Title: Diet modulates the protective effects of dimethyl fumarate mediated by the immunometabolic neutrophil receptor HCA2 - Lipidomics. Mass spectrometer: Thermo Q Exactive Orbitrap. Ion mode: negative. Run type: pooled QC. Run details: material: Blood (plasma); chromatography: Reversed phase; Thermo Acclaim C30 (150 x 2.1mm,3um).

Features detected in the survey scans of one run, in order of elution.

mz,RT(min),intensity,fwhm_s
666.3707,19.30,6.7e4,20
678.3971,19.30,6.4e4,20
722.7071,19.30,6.3e4,11
732.4618,19.30,5.7e4,28
638.3395,19.30,4.8e4,17
650.3659,19.30,3.9e4,20
1137.9327,19.30,3.4e4,14
706.4293,19.34,4.1e4,18
822.7600,19.34,3.7e4,17
752.7171,19.34,3.5e4,10
1013.8224,19.37,5.1e4,43
999.7248,19.42,2.9e5,11
988.7291,19.42,5.9e4,13
1146.8191,19.42,4.5e4,107
992.8137,19.42,3.8e4,19
1054.7857,19.47,6.7e4,104
852.8196,19.47,6.6e4,67
1019.8320,19.47,3.4e4,28
716.8441,19.51,9.0e4,72
752.9067,19.51,6.9e4,106
1132.8022,19.51,6.3e4,78
780.8791,19.51,5.1e4,67
1068.7996,19.51,4.9e4,73
877.8415,19.51,4.6e4,100
1200.7899,19.51,4.4e4,67
908.7836,19.51,4.3e4,102
582.8822,19.51,4.2e4,78
762.8537,19.51,4.2e4,104
830.8413,19.51,4.1e4,54
808.8393,19.51,3.5e4,63
973.0544,19.51,3.5e4,83
650.8694,19.51,3.5e4,58
527.8728,19.51,3.4e4,63
738.8916,19.55,3.0e5,106
646.8584,19.55,2.9e5,63
806.8793,19.55,2.6e5,103
874.8674,19.55,2.0e5,100
942.8553,19.55,1.7e5,100
673.8783,19.55,9.6e4,83
698.8760,19.55,8.3e4,107
741.8666,19.55,8.1e4,97
820.8951,19.55,6.8e4,100
704.8186,19.55,5.8e4,56
902.8404,19.55,5.3e4,55
772.8065,19.55,4.7e4,74
694.8660,19.55,4.6e4,106
706.8169,19.55,4.0e4,65
840.7956,19.55,3.9e4,102
374.9069,19.55,3.6e4,64
724.8759,19.59,6.0e5,103
860.8516,19.59,3.0e5,100
928.8399,19.59,2.4e5,97
782.8347,19.59,2.1e5,103
316.9480,19.59,1.6e5,83
996.8273,19.59,1.6e5,100
850.8228,19.59,1.6e5,97
605.8904,19.59,1.2e5,86
1064.8155,19.59,1.0e5,104
864.8388,19.59,9.5e4,99
630.8875,19.59,8.9e4,63
932.8269,19.59,8.9e4,103
568.8415,19.59,6.2e4,61
834.8529,19.59,6.0e4,97
956.8708,19.59,5.0e4,78
619.9053,19.59,4.8e4,61
712.8911,19.59,4.4e4,72
662.8712,19.59,4.4e4,61
594.8828,19.59,4.2e4,61
970.8298,19.59,3.7e4,90
916.8569,19.59,3.5e4,97
792.8636,19.64,4.3e5,104
714.8470,19.64,2.7e5,106
918.8109,19.64,1.3e5,100
728.8623,19.64,1.2e5,84
660.8742,19.64,1.2e5,73
796.8499,19.64,1.1e5,70
986.7988,19.64,9.8e4,110
766.8643,19.64,7.7e4,102
1000.8140,19.64,6.8e4,102
636.8304,19.64,6.3e4,58
663.8497,19.64,3.8e4,77
888.8826,19.68,6.1e4,72
1044.8410,19.68,4.9e4,53
1024.8581,19.68,4.4e4,60
730.8599,19.68,3.8e4,57
306.9193,19.68,3.7e4,64
782.7273,19.68,3.4e4,11
1214.8065,19.68,3.4e4,74
988.7931,19.68,3.4e4,94
920.8072,19.72,4.6e4,99
676.3977,19.77,1.7e5,17
686.4264,19.77,1.1e5,19
1078.8304,19.77,7.5e4,71
705.4321,19.77,5.0e4,14
565.5581,19.77,3.4e4,164
670.9034,19.82,3.8e5,84
714.4578,19.82,7.1e4,17
837.0792,19.82,5.5e4,112
694.4001,19.82,3.5e4,41
726.8790,19.82,3.4e4,81
684.9178,19.87,7.8e4,61
533.5311,19.87,7.0e4,8
604.8730,19.87,3.4e4,73
534.9268,19.91,3.6e5,83
384.9358,19.91,1.7e5,83
442.8946,19.91,6.9e4,81
562.8995,19.91,5.2e4,62
874.7930,19.91,3.9e4,20
602.9149,19.96,4.9e5,64
452.9235,19.96,4.0e5,81
1092.9038,19.96,1.5e5,11
616.9305,19.96,9.6e4,66
769.0906,19.96,6.4e4,77
1118.9227,19.96,4.4e4,11
626.8765,19.96,4.2e4,61
976.8411,19.96,4.2e4,16
398.9514,19.96,4.0e4,83
644.9034,19.96,3.6e4,63
551.9179,19.96,3.4e4,84
1066.8901,20.00,8.8e4,11
796.7422,20.05,5.3e4,8
905.0671,20.05,4.7e4,109
638.8278,20.05,4.4e4,63
595.8611,20.05,4.3e4,61
570.8386,20.05,4.1e4,61
750.7361,20.05,4.0e4,8
798.8484,20.05,3.4e4,71
807.8842,20.09,3.7e4,100
866.8378,20.09,3.5e4,70
946.8418,20.09,3.5e4,80
1119.9084,20.14,9.9e4,27
1187.8963,20.14,3.4e4,24
1094.8974,20.18,6.0e4,27
466.9389,20.23,1.5e5,84
1002.8523,20.23,7.0e4,11
1080.9038,20.27,4.1e4,11
366.8691,20.27,3.4e4,14
519.1498,20.32,3.9e4,111
326.1883,20.32,3.5e4,344
1390.0522,20.36,1.1e5,16
978.8509,20.41,2.9e5,11
1120.9373,20.41,9.2e4,11
952.8363,20.45,1.7e5,14
429.1508,20.45,9.7e4,88
593.5888,20.45,4.6e4,71
510.8816,20.50,2.8e5,20
954.8504,20.50,1.6e5,14
565.1266,20.50,9.9e4,86
524.8979,20.50,8.7e4,81
512.8785,20.50,8.1e4,20
351.1347,20.50,6.0e4,103
876.8010,20.50,5.4e4,14
469.9132,20.50,4.2e4,20
944.8185,20.50,3.6e4,14
724.8738,20.54,5.1e5,14
792.8613,20.54,3.5e5,14
578.8696,20.54,3.3e5,17
646.8574,20.54,2.6e5,14
928.8366,20.54,2.5e5,17
738.8896,20.54,2.5e5,14
714.8451,20.54,2.1e5,14
860.8493,20.54,2.1e5,14
806.8769,20.54,1.9e5,17
782.8325,20.54,1.6e5,14
874.8649,20.54,1.5e5,17
592.8853,20.54,1.2e5,17
918.8076,20.54,1.2e5,14
660.8732,20.54,1.1e5,17
850.8203,20.54,1.1e5,14
580.8666,20.54,1.1e5,17
605.8889,20.54,1.1e5,14
728.8606,20.54,1.1e5,14
537.9010,20.54,1.1e5,17
796.8479,20.54,8.6e4,17
657.8900,20.54,8.4e4,14
716.8427,20.54,7.8e4,14
630.8867,20.54,7.5e4,17
701.1025,20.54,7.4e4,89
864.8364,20.54,7.3e4,14
986.7948,20.54,7.2e4,14
698.8743,20.54,7.2e4,14
673.8769,20.54,6.8e4,17
636.8297,20.54,6.8e4,14
752.9049,20.54,6.6e4,14
766.8615,20.54,6.3e4,11
820.8928,20.54,6.1e4,14
741.8647,20.54,5.9e4,14
769.0891,20.54,5.7e4,17
561.5621,20.54,5.4e4,11
704.8177,20.54,5.4e4,14
837.0766,20.54,5.1e4,17
590.9038,20.54,4.5e4,83
888.8800,20.54,4.4e4,14
809.8517,20.54,4.3e4,14
570.8378,20.54,4.2e4,14
945.8283,20.54,4.2e4,14
671.9058,20.54,4.1e4,17
852.8175,20.54,3.9e4,14
638.8268,20.54,3.9e4,17
595.8603,20.54,3.8e4,14
